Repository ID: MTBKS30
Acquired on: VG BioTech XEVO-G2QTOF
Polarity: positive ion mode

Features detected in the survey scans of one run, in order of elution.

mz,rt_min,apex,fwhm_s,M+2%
186.953,6.75,2.2e2,6,-
596.733,6.75,1.6e2,2,-
111.523,6.75,2.0e2,6,-
130.969,6.75,1.5e2,2,-
503.206,6.76,3.9e2,2,-
558.254,6.76,2.2e2,2,-
527.206,6.76,2.1e2,1,-
616.283,6.76,1.8e2,2,-
595.255,6.76,1.1e2,2,-
185.151,6.76,1.5e2,4,-
510.189,6.76,1.3e2,2,-
182.985,6.77,1.8e2,3,-
171.141,6.77,1.3e2,2,-
228.194,6.78,2.6e2,2,-
547.196,6.78,2.1e2,4,-
503.221,6.78,1.9e2,1,-
190.957,6.78,1.7e2,2,-
163.040,6.78,1.4e2,2,-
158.007,6.78,1.2e2,2,-
130.964,6.78,2.5e2,1,-
183.137,6.79,1.4e2,2,-
128.950,6.79,1.3e2,8,-
102.033,6.79,1.6e2,2,-
154.988,6.79,1.4e2,2,-
158.003,6.79,1.3e2,1,-
169.975,6.80,2.1e2,3,-
156.987,6.80,1.2e2,2,-
111.520,6.80,1.8e2,10,-
503.198,6.80,1.5e2,1,-
190.958,6.80,1.4e2,1,-
293.215,6.80,1.2e2,2,-
90.505,6.81,2.6e2,5,-
527.201,6.81,2.0e2,2,-
149.928,6.81,1.2e2,2,-
130.965,6.81,1.8e2,1,-
112.520,6.81,1.2e2,4,-
184.986,6.81,3.4e2,3,-
153.125,6.81,1.9e2,1,-
171.144,6.81,1.2e2,2,-
94.044,6.81,1.1e2,1,-
186.956,6.82,2.4e2,3,-
158.003,6.82,1.3e2,2,-
89.506,6.82,1.7e2,4,-
421.250,6.83,2.3e2,4,-
186.981,6.83,1.4e2,8,-
614.267,6.83,3.2e2,5,-
153.129,6.83,2.0e2,3,-
184.983,6.83,1.8e2,3,-
393.243,6.84,2.9e2,3,-
403.229,6.84,2.8e2,3,-
614.255,6.84,2.6e2,5,-
295.227,6.84,2.6e2,3,-
142.122,6.84,1.1e2,3,-
501.199,6.84,1.6e2,5,-
171.147,6.85,1.7e2,4,-
211.168,6.88,2.1e2,4,-
141.957,6.88,1.1e2,3,-
182.984,6.88,1.3e2,4,-
147.930,6.89,1.3e2,6,-
155.106,6.89,1.2e2,5,-
630.275,6.89,4.1e2,2,-
112.519,6.89,1.4e2,1,-
193.160,6.90,1.8e2,5,-
630.264,6.90,2.2e2,3,-
449.325,6.90,3.5e2,1,-
689.361,6.90,1.7e2,2,-
211.173,6.90,1.6e2,2,-
154.992,6.90,1.3e2,7,-
175.147,6.90,1.2e2,3,-
689.346,6.90,1.1e2,3,-
441.298,6.91,1.1e2,5,-
130.010,6.91,1.1e2,3,-
190.958,6.92,1.3e2,3,-
149.930,6.92,1.1e2,2,-
181.122,6.92,3.8e2,1,-
199.133,6.92,1.6e2,3,-
169.085,6.92,1.2e2,2,-
536.222,6.92,1.5e2,2,-
154.987,6.92,1.4e2,3,-
182.988,6.93,1.4e2,4,-
195.991,6.93,1.3e2,3,-
111.522,6.93,2.3e2,4,-
449.328,6.94,3.3e2,1,-
193.157,6.94,2.0e2,4,-
113.019,6.94,1.6e2,1,-
91.500,6.94,1.1e2,2,-
139.987,6.94,2.8e2,7,-
169.978,6.94,1.5e2,5,-
184.986,6.95,2.5e2,2,-
211.168,6.95,1.8e2,3,-
113.015,6.95,1.3e2,3,-
94.044,6.95,1.3e2,3,-
130.047,6.95,1.1e2,1,-
158.001,6.96,1.6e2,1,-
185.149,6.96,1.1e2,3,-
128.949,6.96,1.8e2,3,-
147.931,6.97,1.4e2,4,-
165.982,6.98,1.4e2,2,-
141.983,6.98,1.2e2,2,-
186.951,6.98,1.4e2,2,-
149.931,6.98,1.2e2,4,-
188.956,6.99,1.4e2,5,-
110.023,6.99,2.2e2,2,-
415.325,6.99,1.4e2,2,-
113.059,7.00,1.8e2,4,-
535.210,7.00,1.3e2,1,-
253.182,7.00,1.2e2,4,-
113.018,7.00,1.1e2,4,-
185.155,7.00,1.8e2,3,-
223.064,7.00,1.6e2,4,-
186.959,7.00,1.5e2,1,-
154.989,7.00,1.4e2,2,-
182.985,7.00,2.0e2,1,-
459.308,7.00,1.8e2,3,-
182.965,7.00,1.4e2,3,-
186.955,7.01,2.0e2,8,-
441.307,7.01,1.9e2,4,-
167.144,7.01,1.5e2,3,-
441.298,7.02,2.9e2,4,-
324.219,7.04,3.1e2,4,-
111.522,7.05,2.2e2,3,-
186.982,7.05,1.7e2,2,-
677.245,7.05,1.4e2,4,-
140.997,7.05,1.3e2,3,-
91.504,7.05,1.1e2,5,-
223.990,7.05,2.0e2,5,-
540.282,7.05,1.7e2,4,-
130.965,7.05,2.0e2,4,-
424.281,7.05,1.6e2,1,-
183.136,7.05,1.3e2,3,-
147.933,7.06,1.4e2,3,-
387.259,7.06,1.1e2,2,-
214.089,7.06,2.4e2,2,-
293.203,7.06,1.4e2,2,-
503.237,7.06,1.1e2,3,-
522.260,7.07,1.8e2,1,-
156.991,7.07,1.3e2,3,-
188.960,7.07,1.3e2,1,-
541.264,7.07,1.1e2,2,-
435.252,7.07,1.3e2,2,-
169.979,7.07,1.8e2,4,-
128.952,7.07,1.2e2,4,-
148.060,7.07,1.2e2,2,-
163.040,7.07,1.2e2,4,-
169.975,7.08,1.4e2,3,-
139.983,7.08,1.2e2,3,-
472.288,7.08,2.9e2,1,-
154.990,7.08,1.9e2,2,-
131.532,7.08,1.8e2,1,-
305.128,7.08,1.5e2,2,-
112.519,7.08,1.3e2,3,-
147.116,7.08,1.3e2,2,-
516.328,7.09,4.1e2,1,-
472.265,7.09,2.7e2,2,-
199.171,7.09,1.4e2,2,-
158.028,7.09,1.1e2,3,-
417.244,7.09,2.1e2,2,-
182.982,7.09,1.9e2,1,-
263.149,7.09,1.4e2,1,-
453.265,7.10,3.4e2,3,-
149.133,7.10,2.1e2,6,-
509.229,7.10,2.1e2,4,-
449.337,7.10,1.8e2,2,-
549.211,7.10,1.7e2,3,-
611.373,7.10,1.6e2,1,-
619.241,7.10,1.5e2,2,-
423.295,7.10,2.3e2,1,-
295.228,7.10,1.2e2,4,-
158.001,7.10,1.2e2,4,-
488.319,7.10,1.2e2,3,-
449.321,7.11,2.2e2,3,-
549.220,7.11,1.5e2,4,-
142.122,7.11,1.2e2,2,-
141.982,7.12,1.4e2,4,-
147.928,7.12,1.4e2,3,-
472.287,7.12,1.3e2,2,-
450.333,7.12,1.2e2,2,-
149.930,7.12,1.2e2,2,-
183.143,7.12,1.1e2,4,-
214.093,7.12,1.2e2,1,-
89.505,7.13,1.6e2,3,-
199.165,7.13,1.2e2,3,-
182.988,7.13,1.1e2,3,-
186.955,7.13,1.8e2,2,-
195.994,7.13,1.3e2,7,-
186.979,7.13,1.1e2,3,-
113.060,7.13,1.1e2,1,-
255.158,7.14,1.9e2,2,-
131.534,7.14,1.8e2,1,-
112.517,7.14,1.5e2,3,-
195.138,7.14,1.4e2,2,-
139.981,7.14,1.2e2,2,-
139.989,7.15,2.1e2,4,-
163.039,7.15,1.7e2,2,-
156.988,7.15,1.2e2,2,-
188.955,7.15,1.6e2,3,-
169.975,7.15,1.4e2,1,-
140.999,7.15,1.4e2,2,-
167.142,7.15,1.5e2,3,-
199.987,7.15,1.1e2,9,-
